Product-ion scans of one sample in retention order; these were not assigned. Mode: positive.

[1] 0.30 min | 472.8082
peak	Ion m/z	I
1	280.0915	23
2	233.0883	18
3	233.0506	20
4	203.0152	43
5	198.8623	18
6	191.0403	75
7	181.0082	61
8	180.8952	20
9	180.0041	29
10	178.0245	16
11	177.0611	33
12	177.0243	34
13	176.0294	30
14	169.9860	50
15	164.9202	30
16	164.0298	19
17	162.0504	18
18	135.0029	63
19	104.1068	16
20	96.9218	19
21	82.9450	34
22	80.9480	100

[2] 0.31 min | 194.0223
peak	Ion m/z	I
1	194.0223	39
2	175.1522	4
3	170.9436	2
4	154.0354	2
5	136.0063	9
6	135.0438	3
7	135.0029	100
8	134.0188	1
9	119.0898	10
10	118.0863	87
11	99.1002	1
12	82.9451	8
13	80.9480	10
14	76.0760	4
15	62.9822	2
16	58.0657	2

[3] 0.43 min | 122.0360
peak	Ion m/z	I
1	105.0698	3
2	100.0247	2
3	97.0285	4
4	97.0076	3
5	95.0491	2
6	88.0232	78
7	84.9596	3
8	79.0181	100
9	70.0128	10
10	61.0401	4
11	56.9653	28

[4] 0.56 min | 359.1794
peak	Ion m/z	I
1	189.0871	32
2	160.1044	3
3	143.1176	6
4	140.0682	100
5	86.0602	14
6	83.0489	2
7	61.0372	2

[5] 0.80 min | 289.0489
peak	Ion m/z	I
1	289.0489	2
2	284.0702	2
3	279.0647	43
4	266.9118	2
5	262.0576	5
6	261.0544	100
7	248.9000	2
8	243.0428	6
9	237.9089	1
10	235.0750	12
11	233.0598	4
12	227.2012	2
13	217.0649	22
14	215.0486	9
15	206.0493	3
16	192.0328	12
17	188.0383	1
18	174.0224	6
19	132.0812	2
20	90.9767	5
21	84.9597	8
22	56.9653	7

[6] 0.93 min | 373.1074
peak	Ion m/z	I
1	350.9732	5
2	296.7812	5
3	279.0657	42
4	261.0544	100
5	235.0751	9
6	233.9615	6
7	231.0420	5
8	217.0651	23
9	215.9493	5
10	192.0349	6
11	175.0350	10
12	128.8562	6

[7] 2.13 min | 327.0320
peak	Ion m/z	I
1	304.9022	5
2	298.9352	11
3	292.9154	5
4	286.0045	17
5	280.9997	99
6	262.9896	100
7	244.9796	9
8	223.0245	6
9	217.0399	8
10	206.0108	4
11	199.0278	98
12	181.0169	27
13	89.0597	6
14	67.9152	4

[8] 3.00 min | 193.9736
peak	Ion m/z	I
1	170.9728	2
2	149.0598	1
3	135.0439	100
4	107.0489	4
5	58.0655	29

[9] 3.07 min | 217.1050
peak	Ion m/z	I
1	217.1051	100
2	194.9824	5
3	194.9439	18
4	176.9717	7
5	168.8461	4
6	158.8282	4
7	157.0261	26
8	80.9480	5

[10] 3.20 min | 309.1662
peak	Ion m/z	I
1	309.1662	100
2	286.9298	6
3	245.0692	7
4	134.8983	3
5	59.0497	4
6	56.8980	2

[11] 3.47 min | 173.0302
peak	Ion m/z	I
1	150.0143	100
2	149.9405	3
3	148.9771	13
4	132.0037	16
5	130.9665	5
6	130.0397	3
7	125.9609	4
8	122.0193	56
9	107.9505	3
10	99.0032	9
11	97.0076	2
12	86.0965	2

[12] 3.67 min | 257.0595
peak	Ion m/z	I
1	252.0557	2
2	250.9382	2
3	235.0082	1
4	234.0435	7
5	232.9270	2
6	230.0417	2
7	229.0384	54
8	212.0313	4
9	211.0278	100
10	204.9334	1
11	193.0169	9
12	176.9381	1
13	175.0062	2
14	140.0682	12
15	119.0491	3
16	84.9597	1
17	56.9653	7

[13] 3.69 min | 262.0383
peak	Ion m/z	I
1	257.0338	3
2	240.0602	22
3	239.0234	2
4	234.0438	3
5	229.0385	51
6	217.0459	7
7	215.0207	4
8	211.0278	100
9	193.0172	10
10	122.0198	2
11	119.0491	15
12	90.9765	16
13	84.9596	3
14	73.9630	2
15	66.9547	2
16	58.0655	2
17	56.9652	6

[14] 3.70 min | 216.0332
peak	Ion m/z	I
1	211.1097	5
2	211.0276	84
3	157.0262	100
4	155.0712	5
5	132.9029	8
6	123.0811	6
7	97.1090	5
8	96.0171	5
9	84.9599	5
10	80.9588	4
11	56.9653	23

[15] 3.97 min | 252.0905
peak	Ion m/z	I
1	248.0893	3
2	247.0852	100
3	230.0775	3
4	229.0748	45
5	221.1061	11
6	211.0629	2
7	210.9499	3
8	203.0957	29
9	185.0848	4
10	105.0701	2
11	80.9479	4
12	56.9653	5
13	51.0567	2
14	50.9413	2

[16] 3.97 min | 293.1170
peak	Ion m/z	I
1	265.0960	3
2	248.0895	2
3	247.0851	100
4	229.0750	35
5	221.1067	4
6	203.0955	12
7	168.1019	16
8	153.1274	4
9	135.1167	3
10	121.0806	2
11	108.0808	3
12	99.9168	2
13	95.0857	2
14	85.0650	2
15	83.0858	3
16	69.0702	2
17	56.9652	2

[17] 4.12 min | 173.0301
peak	Ion m/z	I
1	173.0302	2
2	150.0142	100
3	149.9403	2
4	148.9771	13
5	132.0036	19
6	130.9662	6
7	130.0394	3
8	125.9606	4
9	122.0192	58
10	99.0033	10
11	97.0074	2
12	86.0965	2
13	72.0811	2

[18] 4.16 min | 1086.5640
peak	Ion m/z	I
1	928.1507	6
2	682.5488	7
3	554.2472	52
4	538.2780	8
5	536.2396	7
6	518.2243	22
7	501.2180	7
8	500.2148	100
9	462.2642	6
10	148.0037	9
11	142.1210	4
12	140.1470	5
13	104.9588	5

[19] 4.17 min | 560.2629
peak	Ion m/z	I
1	560.2629	100
2	524.2460	11
3	506.2277	2
4	463.2697	7
5	462.2678	18
6	443.3354	2
7	338.2549	3
8	337.2534	15
9	319.2417	3
10	242.0100	2
11	227.1787	2
12	227.1426	1
13	225.8804	2
14	213.9247	1
15	209.1336	2
16	159.1156	2
17	153.9667	1
18	126.0215	6
19	104.9641	2
20	62.0217	1
21	50.0440	1

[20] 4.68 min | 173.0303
peak	Ion m/z	I
1	173.0304	3
2	151.0174	1
3	150.0142	100
4	149.9402	1
5	148.9773	9
6	145.0350	2
7	132.0036	17
8	130.9666	3
9	130.0397	4
10	125.9608	3
11	122.0192	60
12	107.9504	3
13	99.0033	9
14	97.0074	1
15	86.0964	3
16	72.0811	3

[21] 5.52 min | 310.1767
peak	Ion m/z	I
1	310.1768	100
2	287.1129	3
3	286.1109	3
4	264.9167	2
5	251.2407	2
6	209.1193	2
7	59.0495	1

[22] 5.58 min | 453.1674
peak	Ion m/z	I
1	453.1673	100
2	235.8434	3
3	145.9712	3
4	140.0684	31
5	98.0570	3
6	56.9697	3

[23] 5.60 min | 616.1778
peak	Ion m/z	I
1	616.1770	100
2	558.1696	11
3	557.1628	59
4	537.1078	4
5	218.8837	4
6	195.2419	3
7	91.9256	4
8	59.0496	6
9	56.0196	3

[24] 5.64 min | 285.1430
peak	Ion m/z	I
1	285.1438	96
2	132.9869	3
3	119.0492	8
4	104.9922	14
5	103.9121	2
6	95.0859	2
7	93.0704	2
8	88.9975	4
9	83.0489	2
10	69.0702	2
11	64.9345	2
12	62.9821	100
13	60.0599	1

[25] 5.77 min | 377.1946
peak	Ion m/z	I
1	377.1930	60
2	360.1892	8
3	359.1829	100
4	321.1313	22
5	95.0473	4

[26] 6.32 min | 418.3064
peak	Ion m/z	I
1	418.3065	23
2	133.0809	2
3	132.0768	100
4	114.0662	4
5	90.0550	24

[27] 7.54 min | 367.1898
peak	Ion m/z	I
1	344.1737	9
2	339.1686	45
3	321.1572	87
4	304.1469	9
5	303.1462	100
6	203.0217	14
7	191.0218	13
8	189.0057	85
9	187.0263	27
10	185.0112	23
11	181.0514	16
12	177.0060	43
13	174.9905	68
14	173.0111	57
15	158.9954	33
16	157.0159	9
17	145.0156	24
18	142.9999	9
19	140.0010	9
20	131.0001	11
21	116.9847	24
22	116.9721	44

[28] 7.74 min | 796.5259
peak	Ion m/z	I
1	737.4510	2
2	736.4983	1
3	612.5067	2
4	186.0773	2
5	185.0770	11
6	184.0735	100
7	162.9559	15
8	147.9852	1
9	146.9818	22
10	124.9999	5
11	109.1013	1
12	104.1069	1
13	95.0858	3
14	87.0997	3
15	86.0965	33
16	81.0700	3
17	71.0859	2
18	71.0733	2
19	67.0546	2
20	60.0812	2
21	57.0703	2

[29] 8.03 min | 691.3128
peak	Ion m/z	I
1	691.3136	100
2	417.6928	2
3	364.8495	2
4	325.3248	2
5	228.1820	2
6	186.0783	1
7	185.0773	14
8	184.0735	94
9	181.0262	8
10	124.9997	3
11	86.0964	7
12	82.0706	1
13	71.0143	1
14	60.0813	1

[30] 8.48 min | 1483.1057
peak	Ion m/z	I
1	1271.1327	5
2	780.5428	5
3	725.5519	6
4	673.6075	4
5	666.4805	21
6	549.0427	4
7	543.4890	4
8	542.4894	37
9	245.8920	4
10	204.0865	6
11	198.0889	8
12	186.0758	5
13	184.0735	70
14	183.1045	4
15	146.9818	100
16	125.8646	3
17	124.9988	5
18	86.0965	72
19	81.0698	4
20	69.0700	4

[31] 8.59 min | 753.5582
peak	Ion m/z	I
1	697.4766	2
2	573.4834	7
3	551.5025	3
4	542.4896	2
5	185.0770	2
6	184.0733	100
7	146.9818	38
8	125.0000	4
9	109.1010	1
10	97.1012	1
11	95.0855	4
12	86.0965	29
13	85.1012	1
14	83.0857	2
15	81.0699	3
16	71.0858	3
17	67.0545	1
18	60.0812	1
19	57.0703	4

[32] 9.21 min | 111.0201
peak	Ion m/z	I
1	106.0149	7
2	98.0072	11
3	97.0096	77
4	96.0091	1
5	89.0020	14
6	88.0043	100
7	87.0041	20
8	70.0655	2
9	57.9352	1
